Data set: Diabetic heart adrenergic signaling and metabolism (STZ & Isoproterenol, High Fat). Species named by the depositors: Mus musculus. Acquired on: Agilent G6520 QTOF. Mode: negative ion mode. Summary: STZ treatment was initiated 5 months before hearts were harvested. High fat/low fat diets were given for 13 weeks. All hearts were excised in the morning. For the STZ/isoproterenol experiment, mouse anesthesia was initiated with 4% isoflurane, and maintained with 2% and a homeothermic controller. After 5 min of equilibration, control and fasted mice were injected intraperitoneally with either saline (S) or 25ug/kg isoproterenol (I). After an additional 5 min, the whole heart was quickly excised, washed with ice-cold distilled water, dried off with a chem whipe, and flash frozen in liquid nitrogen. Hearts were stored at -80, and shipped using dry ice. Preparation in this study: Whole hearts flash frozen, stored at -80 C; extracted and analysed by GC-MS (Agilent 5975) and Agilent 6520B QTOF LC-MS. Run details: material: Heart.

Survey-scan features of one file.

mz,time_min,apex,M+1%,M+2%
188.940,1.73,3.6e3,-,-
965.998,1.73,2.0e3,22,-
407.280,1.73,1.5e3,-,-
141.018,1.75,3.6e3,-,-
246.899,1.75,1.7e3,-,-
447.262,1.75,1.3e3,-,-
232.926,1.78,5.3e3,-,-
286.912,1.78,2.1e3,-,-
194.911,1.81,1.8e3,-,-
136.935,1.81,1.4e3,-,-
194.907,1.83,2.1e3,-,-
208.935,1.83,1.8e3,-,-
461.270,1.83,1.7e3,-,-
433.294,1.85,2.5e3,-,-
487.277,1.85,2.4e3,-,-
416.269,1.85,1.4e3,-,-
197.808,1.86,2.3e3,-,-
195.811,1.86,2.1e3,-,-
483.206,1.86,1.6e3,-,-
541.244,1.86,1.5e3,-,-
559.251,1.86,1.5e3,-,-
545.247,1.86,1.3e3,-,-
515.257,1.88,1.4e3,-,-
501.234,1.88,1.4e3,-,-
539.247,1.88,1.4e3,-,-
503.247,1.88,1.4e3,-,-
543.234,1.90,2.2e3,-,-
487.266,1.90,2.0e3,-,-
557.246,1.90,1.9e3,-,-
499.207,1.90,1.6e3,-,-
844.607,1.90,1.4e3,43,-
485.211,1.90,1.3e3,-,-
617.273,1.91,1.9e3,-,-
505.252,1.91,1.4e3,-,-
499.214,1.93,1.5e3,-,-
545.239,1.93,1.4e3,-,-
583.268,1.93,1.3e3,-,-
393.275,1.95,1.8e3,-,-
469.198,1.95,1.6e3,-,-
527.242,1.95,1.6e3,-,-
997.014,1.96,4.9e3,-,-
389.295,1.96,2.9e3,-,-
586.340,1.96,1.4e3,-,-
710.623,1.96,1.4e3,-,-
59.015,1.98,5.3e3,-,-
441.142,1.98,3.2e3,-,-
418.323,1.98,1.9e3,-,-
242.176,2.00,1.4e4,20,-
255.233,2.00,1.1e4,-,-
157.123,2.00,9.9e3,-,-
727.994,2.00,4.0e3,-,-
308.296,2.00,2.8e3,-,-
116.963,2.00,1.7e3,-,-
373.185,2.00,1.3e3,-,-
585.335,2.01,3.3e3,-,-
223.134,2.01,3.0e3,-,-
621.317,2.01,2.0e3,41,56
483.209,2.01,1.5e3,-,-
581.960,2.03,2.6e3,-,-
793.319,2.03,1.8e3,-,-
447.226,2.03,1.4e3,-,-
996.011,2.05,2.1e4,-,-
123.012,2.05,3.2e3,-,-
113.061,2.05,1.9e3,-,-
331.268,2.06,3.2e3,30,-
443.147,2.06,1.7e3,-,-
371.068,2.06,1.4e3,-,-
336.328,2.08,4.9e4,25,5
283.264,2.08,1.9e4,23,-
405.158,2.08,8.9e3,27,-
417.322,2.08,5.9e3,-,-
599.240,2.08,5.0e3,47,-
563.551,2.08,2.9e3,-,-
366.338,2.08,2.8e3,-,-
211.082,2.08,2.6e3,-,-
93.035,2.08,2.3e3,-,-
632.635,2.08,2.2e3,62,-
391.289,2.08,2.2e3,-,-
329.288,2.08,2.1e3,-,-
256.236,2.08,2.1e3,-,-
345.283,2.08,1.6e3,-,-
794.312,2.08,1.5e3,-,-
674.646,2.08,1.3e3,43,-
401.328,2.10,7.0e3,-,-
223.028,2.10,5.4e3,24,-
297.048,2.10,4.1e3,-,-
641.573,2.10,3.8e3,60,34
165.041,2.10,3.3e3,-,-
426.359,2.10,2.7e3,-,-
676.659,2.10,2.3e3,-,-
403.318,2.10,2.3e3,-,-
736.674,2.10,1.8e3,66,-
692.657,2.10,1.8e3,-,-
623.574,2.10,1.7e3,-,-
552.344,2.10,1.7e3,46,-
473.385,2.10,1.6e3,-,-
258.923,2.11,5.6e3,-,-
239.060,2.11,3.3e3,20,-
268.802,2.11,3.1e3,-,-
92.928,2.11,2.3e3,-,-
266.803,2.11,2.2e3,-,-
330.919,2.11,1.9e3,-,-
270.798,2.11,1.8e3,-,-
152.883,2.11,1.6e3,-,-
94.926,2.11,1.4e3,-,-
599.529,2.13,9.5e3,42,45
784.622,2.13,6.9e3,50,20
108.997,2.13,5.7e3,-,-
172.958,2.13,5.5e3,-,-
154.947,2.13,5.3e3,-,-
934.696,2.13,2.6e3,64,41
247.042,2.13,2.3e3,-,-
509.361,2.13,2.2e3,-,-
186.973,2.13,1.8e3,-,-
932.691,2.13,1.8e3,82,-
842.588,2.13,1.7e3,-,-
587.321,2.15,5.9e3,44,61
828.643,2.15,2.2e3,71,-
906.673,2.15,2.2e3,67,77
1015.225,2.15,1.6e3,89,-
716.632,2.15,1.5e3,-,-
1018.218,2.15,1.4e3,91,-
686.614,2.16,1.1e4,48,-
393.278,2.16,9.3e3,25,39
1091.240,2.16,6.2e3,75,51
1165.259,2.16,5.8e3,79,59
1089.242,2.16,4.4e3,93,-
1163.260,2.16,4.1e3,108,-
404.312,2.16,2.0e3,-,-
810.639,2.16,1.8e3,65,-
750.598,2.16,1.3e3,-,-
711.615,2.18,6.3e3,-,-
751.577,2.18,3.6e3,62,-
753.562,2.18,2.8e3,-,-
656.576,2.18,2.1e3,-,-
701.606,2.18,1.5e3,-,-
365.251,2.18,1.5e3,-,-
710.622,2.20,1.1e4,-,-
682.589,2.20,8.9e3,50,-
680.548,2.20,6.7e3,-,-
681.532,2.20,4.9e3,-,-
698.621,2.20,4.9e3,57,57
655.460,2.20,1.3e3,-,-
712.635,2.21,2.9e4,49,41
684.604,2.21,1.4e4,51,-
668.611,2.21,9.6e3,-,-
798.394,2.21,2.6e3,-,-
694.626,2.21,2.5e3,54,-
749.596,2.21,2.3e3,-,-
689.619,2.21,1.5e3,-,-
670.612,2.23,5.1e3,-,-
738.636,2.23,1.6e3,-,-
737.344,2.23,1.5e3,-,-
737.579,2.25,1.8e3,-,-
1010.007,2.25,1.8e3,24,-
677.550,2.26,2.3e4,53,61
1159.992,2.26,2.3e3,34,-
653.460,2.26,1.8e3,60,-
613.900,2.26,1.5e3,-,-
669.614,2.28,4.6e3,-,-
688.619,2.28,3.7e3,-,-
991.953,2.28,3.1e3,30,42
102.976,2.28,2.5e3,-,-
671.611,2.28,2.3e3,-,-
1122.019,2.28,1.8e3,-,-
955.974,2.30,5.9e5,20,34
982.991,2.30,2.2e4,21,5
119.036,2.30,2.0e4,8,-
709.943,2.30,7.4e3,20,37
1112.986,2.30,2.6e3,-,-
659.549,2.30,1.9e3,-,-
889.962,2.30,1.9e3,28,-
691.979,2.30,1.6e3,-,-
755.547,2.30,1.5e3,-,-
658.583,2.30,1.4e3,-,-
938.991,2.30,1.4e3,-,-
841.967,2.31,4.8e3,18,-
1017.962,2.31,3.2e3,33,39
696.620,2.31,2.1e3,-,-
445.159,2.31,2.1e3,-,-
1009.998,2.31,1.7e3,25,-
638.211,2.31,1.3e3,-,-
441.134,2.33,3.7e4,33,47
116.929,2.33,2.1e4,-,-
321.076,2.33,3.0e3,-,-
636.216,2.33,2.3e3,-,-
431.183,2.33,1.5e3,-,-
387.142,2.33,1.5e3,-,-
323.075,2.33,1.5e3,-,-
691.315,2.33,1.4e3,-,-
134.895,2.35,2.1e4,-,-
649.283,2.35,2.5e3,-,-
117.929,2.35,2.5e3,-,-
575.248,2.35,2.5e3,-,-
501.099,2.35,2.5e3,34,-
135.895,2.35,2.3e3,-,-
535.220,2.35,2.2e3,-,-
431.172,2.35,2.0e3,-,-
503.217,2.35,1.8e3,-,-
559.255,2.35,1.7e3,-,-
489.213,2.35,1.6e3,-,-
749.355,2.35,1.5e3,-,-
707.322,2.35,1.4e3,-,-
647.281,2.35,1.4e3,-,-
619.275,2.35,1.3e3,-,-
573.244,2.35,1.3e3,-,-
521.234,2.35,1.3e3,-,-
367.245,2.36,2.2e4,25,36
136.892,2.36,8.2e3,-,-
519.111,2.36,7.9e3,39,50
325.034,2.36,5.6e3,-,-
842.589,2.36,3.1e3,59,-
870.621,2.36,2.5e3,-,-
505.216,2.36,2.4e3,-,-
591.252,2.36,2.2e3,-,-
723.319,2.36,2.1e3,-,-
461.186,2.36,2.1e3,-,-
579.251,2.36,2.0e3,-,-
593.252,2.36,2.0e3,-,-
633.288,2.36,1.9e3,-,-
563.249,2.36,1.8e3,-,-
533.217,2.36,1.8e3,-,-
92.929,2.36,1.8e3,-,-
651.288,2.36,1.8e3,-,-
268.802,2.36,1.7e3,-,-
561.248,2.36,1.7e3,-,-
270.798,2.36,1.6e3,-,-
816.576,2.36,1.6e3,64,-
845.608,2.36,1.6e3,-,-
447.018,2.36,1.6e3,-,-
868.606,2.36,1.6e3,-,-
459.188,2.36,1.6e3,-,-
667.293,2.36,1.4e3,-,-
331.268,2.38,9.4e3,27,-
211.080,2.38,6.5e3,21,-
258.922,2.38,5.3e3,-,-
93.035,2.38,4.1e3,-,-
465.130,2.38,3.0e3,41,-
330.919,2.38,1.7e3,-,-
94.926,2.38,1.4e3,-,-
391.289,2.39,1.2e4,25,-
59.015,2.39,5.5e3,-,-
289.060,2.39,3.9e3,-,-
271.101,2.39,3.8e3,-,-
406.159,2.39,2.2e3,-,-
285.098,2.39,1.9e3,-,-
996.011,2.43,6.0e3,-,-
723.499,2.43,2.6e3,44,15
727.993,2.43,1.3e3,-,-
673.482,2.44,4.6e3,46,14
699.496,2.44,2.0e3,-,-
723.492,2.48,2.2e3,52,18
647.466,2.48,1.4e3,-,-
997.014,2.49,1.6e3,18,-
291.083,2.49,1.6e3,-,-
794.951,2.54,1.3e3,-,-
141.017,2.59,1.8e3,-,-
248.973,2.59,1.4e3,-,-
197.808,2.61,1.5e3,-,-
195.811,2.64,1.3e3,-,-
271.099,2.89,1.4e3,-,-
248.974,2.96,1.4e3,-,-
421.227,2.99,7.2e4,22,9
247.044,3.01,1.4e3,-,-
351.222,3.03,1.0e4,24,-
335.227,3.03,2.5e3,-,-
337.206,3.06,1.5e4,20,10
307.195,3.06,1.5e4,18,-
395.249,3.06,7.7e3,24,-
321.211,3.06,3.6e3,27,-
381.232,3.07,9.8e3,22,9
439.274,3.07,5.3e3,29,-
483.299,3.07,3.7e3,24,-
513.311,3.07,2.0e3,35,-
527.324,3.07,1.8e3,34,-
425.259,3.09,6.1e3,28,12
469.285,3.09,3.3e3,31,-
323.191,3.11,1.3e4,19,-
367.218,3.11,1.1e4,-,-
293.180,3.12,2.5e4,19,6
411.243,3.12,6.9e3,21,11
499.296,3.12,2.0e3,41,-
455.269,3.14,3.6e3,27,-
353.201,3.16,1.4e4,24,7
309.175,3.17,2.4e4,16,-
279.164,3.17,1.4e4,19,7
397.227,3.17,7.0e3,20,-
377.237,3.17,3.9e3,28,-
485.281,3.17,1.8e3,-,-
441.254,3.19,3.8e3,28,10
485.276,3.22,1.7e3,32,-
349.206,3.24,1.9e4,22,7
265.148,3.26,4.3e4,14,6
271.101,3.26,1.6e3,-,-
339.200,3.27,6.6e3,20,8
325.185,3.34,3.0e4,21,7
183.012,3.41,1.8e3,-,-
311.169,3.42,3.6e4,20,7
465.305,3.49,3.5e3,38,11
297.153,3.51,1.5e4,18,8
211.079,3.59,1.8e3,-,-
207.070,3.61,7.5e3,-,-
245.044,3.82,2.0e3,-,-
251.096,3.85,8.7e3,-,-
248.973,3.92,2.0e3,-,-
443.138,3.95,1.5e3,-,-
211.081,4.04,1.5e3,-,-
208.935,4.04,1.4e3,-,-
281.249,4.10,1.9e4,22,-
279.234,4.10,4.7e3,19,-
269.249,4.20,4.7e3,24,-
247.044,4.20,2.5e3,-,-
283.265,4.25,1.2e5,21,3
253.218,4.25,4.2e3,26,-
255.233,4.27,9.2e4,17,3
297.246,4.32,3.1e3,22,-
285.100,4.33,2.0e3,-,-
241.219,4.35,4.1e3,15,-
241.216,4.37,4.5e3,14,-
176.897,4.40,1.3e3,-,-
227.202,4.48,7.5e3,18,-
289.060,4.48,1.4e3,-,-
211.081,4.52,1.7e3,-,-
311.295,4.58,1.5e3,-,-
233.001,4.63,1.4e3,-,-
199.171,4.85,3.1e3,15,-
233.001,5.00,1.4e3,-,-
208.935,5.05,1.6e3,-,-
247.046,5.23,1.9e3,-,-
271.100,5.38,1.4e3,-,-
233.001,5.40,1.4e3,-,-
171.139,5.43,2.9e3,-,-
247.043,5.55,1.9e3,-,-
315.254,5.76,1.5e3,-,-
197.808,5.76,1.5e3,-,-
247.046,5.84,1.8e3,-,-
157.124,5.91,1.0e4,11,-
442.137,5.91,1.4e3,-,-
247.043,6.04,1.8e3,-,-
194.907,6.08,5.2e3,-,-
233.041,6.31,1.3e3,-,-
208.072,6.42,1.4e3,-,-
233.001,6.42,1.4e3,-,-
247.044,6.47,2.2e3,-,-
959.974,6.52,1.6e3,-,-
844.604,6.52,1.3e3,-,-
143.108,6.56,4.9e3,-,-
110.978,6.64,1.4e3,-,-
247.045,6.79,2.1e3,-,-
211.080,6.86,2.0e3,-,-
129.092,7.22,2.5e3,-,-
122.968,7.30,1.3e3,-,-
175.044,7.39,1.5e4,-,-
271.101,7.39,1.5e3,30,-
285.099,7.40,1.4e3,-,-
176.897,7.42,1.3e3,-,-
233.002,7.67,1.6e3,-,-
247.044,7.68,2.0e3,-,-
208.072,7.73,1.6e3,-,-
844.606,7.77,1.5e3,-,-
115.077,7.80,3.9e3,-,-
176.896,7.87,1.4e3,19,-
258.921,7.88,2.5e3,-,-
176.046,7.97,2.2e3,-,-
289.060,7.97,1.5e3,-,-
141.017,7.97,1.5e3,-,-
242.177,8.03,1.5e4,16,-
208.935,8.05,1.6e3,-,-
258.922,8.12,2.4e3,-,-
176.897,8.31,1.4e3,-,-
285.100,8.35,1.4e3,-,-
233.002,8.53,1.6e3,-,-
208.071,8.68,1.4e3,-,-
208.933,8.68,1.4e3,-,-
121.030,8.70,2.7e3,-,-
571.498,8.71,2.2e3,-,-
247.045,8.73,2.2e3,-,-
247.044,9.03,2.1e3,-,-
233.044,9.31,1.5e3,-,-
635.209,9.54,1.6e3,-,-
122.968,9.56,4.4e3,-,-
198.894,9.59,1.6e3,-,-
233.002,9.61,1.5e3,-,-
256.853,9.62,1.4e3,-,-
188.940,9.71,2.7e3,-,-
246.898,9.71,1.7e3,-,-
116.965,9.72,2.8e3,-,-
176.984,9.72,1.3e3,-,-
180.928,9.76,1.5e3,-,-
258.849,9.87,1.3e3,-,-
443.132,9.96,2.3e3,32,-
286.910,9.96,1.5e3,-,-
92.929,9.99,2.0e3,-,-
391.287,9.99,1.3e3,40,-
194.908,10.01,3.0e3,-,-
345.091,10.01,1.5e3,-,-
160.842,10.01,1.5e3,-,-
258.920,10.02,1.8e3,-,-
286.911,10.02,1.8e3,-,-
208.935,10.04,2.6e3,-,-
